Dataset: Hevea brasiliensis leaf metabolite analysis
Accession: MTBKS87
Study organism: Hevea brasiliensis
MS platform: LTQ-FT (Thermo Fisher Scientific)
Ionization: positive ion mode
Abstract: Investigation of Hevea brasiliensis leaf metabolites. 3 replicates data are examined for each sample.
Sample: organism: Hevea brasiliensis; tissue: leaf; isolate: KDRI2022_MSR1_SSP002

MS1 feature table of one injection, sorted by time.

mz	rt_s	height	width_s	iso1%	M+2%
796.340	2044	8.0e3	10	-	-
419.170	2044	7.7e3	10	-	-
311.001	2044	6.7e3	9	-	-
553.929	2044	6.4e3	28	-	-
224.554	2044	6.1e3	9	-	-
603.180	2044	6.1e3	9	-	-
235.541	2044	6.0e3	10	-	-
1057.383	2044	5.3e3	9	-	-
285.058	2046	9.3e3	6	-	-
760.275	2046	5.4e3	7	-	-
759.287	2047	2.8e4	11	52	-
794.310	2047	1.0e4	13	39	-
799.264	2047	9.1e3	11	49	-
408.125	2047	6.8e3	13	-	-
799.280	2049	2.8e4	13	49	-
467.284	2049	7.1e3	10	-	-
794.283	2049	6.5e3	11	-	-
799.237	2049	5.9e3	11	53	-
818.414	2049	5.4e3	20	67	-
794.324	2050	2.4e4	13	46	-
379.038	2050	2.0e4	6	-	-
540.947	2050	1.1e4	41	60	-
489.267	2050	1.1e4	13	-	-
266.233	2050	7.2e3	6	-	-
484.312	2052	1.4e4	10	-	-
467.285	2052	1.1e4	6	-	-
377.042	2053	3.4e4	15	-	-
382.029	2053	6.6e3	8	-	-
470.357	2054	9.0e3	24	-	-
620.271	2056	1.1e4	10	-	-
309.004	2056	7.1e3	32	-	-
625.200	2056	7.1e3	8	-	-
647.231	2057	1.9e4	8	37	-
734.303	2057	1.3e4	8	-	-
739.258	2057	1.0e4	10	-	-
625.217	2057	9.0e3	10	-	-
537.212	2057	5.9e3	8	-	-
642.276	2059	8.0e3	8	-	-
249.206	2059	8.0e3	20	-	-
579.220	2061	6.0e3	7	-	-
